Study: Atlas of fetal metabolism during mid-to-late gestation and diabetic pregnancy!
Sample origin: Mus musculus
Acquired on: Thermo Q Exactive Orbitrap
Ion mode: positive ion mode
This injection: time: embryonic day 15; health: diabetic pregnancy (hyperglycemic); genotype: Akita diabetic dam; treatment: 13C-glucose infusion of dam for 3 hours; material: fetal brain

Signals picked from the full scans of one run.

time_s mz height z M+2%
912 195.9738 4.2e3 - -
916 187.9447 4.5e3 - -
919 239.9635 7.7e3 - -
919 312.9992 5.4e3 - -
919 379.8985 5.3e3 - -
919 226.1792 4.6e3 - -
919 252.0480 4.6e3 - -
919 166.0496 4.1e3 - -
919 128.0818 4.0e3 - -
923 202.0681 1.1e4 - -
923 118.0906 4.4e3 - -
926 142.0516 4.8e3 - -
930 173.1361 5.6e3 - -
930 198.0163 4.4e3 - -
934 212.0120 5.9e4 - -
934 212.1338 9.7e3 - -
934 112.0758 5.2e3 - -
934 172.1692 4.1e3 - -
937 212.1303 3.1e4 - -
937 445.0537 4.3e3 - -
937 198.0070 4.2e3 - -
937 280.2625 3.9e3 - -
941 212.0634 3.8e4 - -
941 157.0282 1.0e4 - -
941 325.9596 6.1e3 - -
941 153.0504 4.7e3 - -
944 139.1115 4.3e3 - -
944 103.0869 4.2e3 - -
947 352.9703 8.8e3 - -
947 100.0245 4.2e3 - -
951 141.0506 4.2e4 - -
951 277.9567 1.2e4 - -
951 212.0745 1.1e4 - -
951 280.9829 9.2e3 - -
951 271.2259 4.8e3 - -
951 304.9359 4.5e3 - -
951 415.9147 4.3e3 - -
954 311.9439 9.2e3 - -
954 171.1718 6.6e3 - -
954 187.9445 5.1e3 - -
954 213.1229 4.6e3 - -
954 144.1380 4.2e3 - -
958 212.0600 5.3e4 - -
958 373.9440 1.7e4 - -
958 452.8794 1.4e4 - -
958 154.0859 4.8e3 - -
958 161.0498 4.6e3 - -
962 212.1781 5.9e4 - -
962 370.9808 1.8e4 - -
962 240.0474 9.2e3 - -
962 104.0821 5.3e3 - -
962 334.9599 5.1e3 - -
965 212.0723 1.1e4 - -
965 169.0855 4.8e3 - -
965 259.9621 4.8e3 - -
968 274.9431 1.5e4 - -
968 90.1110 1.3e4 - -
968 216.0475 1.1e4 - -
968 256.9826 8.8e3 - -
968 146.1173 5.3e3 - -
968 83.0608 4.4e3 - -
968 192.1671 4.2e3 - -
968 226.1794 4.2e3 - -
972 541.0416 5.1e3 - -
972 142.1224 4.6e3 - -
972 128.0817 4.1e3 - -
975 378.8994 2.3e4 - -
975 298.9588 4.6e3 - -
975 355.9443 4.3e3 - -
975 371.9802 4.0e3 - -
975 143.0700 3.9e3 - -
979 212.0139 5.8e4 - -
979 212.1269 4.9e4 - -
979 346.9808 3.5e4 - -
979 375.9360 2.5e4 - -
979 251.9774 2.2e4 - -
979 257.9667 7.8e3 - -
979 223.9794 5.5e3 - -
979 137.9801 4.9e3 - -
979 84.0448 4.5e3 - -
982 274.9932 3.1e4 - -
982 221.0165 1.2e4 - -
982 290.0337 1.0e4 - -
982 453.9014 8.0e3 - -
982 180.0025 6.3e3 - -
982 331.9433 5.9e3 - -
982 462.1448 4.5e3 - -
986 545.9973 9.4e3 - -
989 197.0165 7.1e4 - -
989 162.0702 1.5e4 - -
989 123.0070 4.7e3 - -
989 268.1898 4.3e3 - -
993 351.9362 4.0e4 1 -
993 198.0006 3.4e4 - -
993 173.0166 1.7e4 - -
993 437.9236 9.3e3 - -
993 403.9366 8.2e3 - -
993 275.9773 7.2e3 - -
993 347.9803 5.9e3 - -
993 379.8986 5.2e3 - -
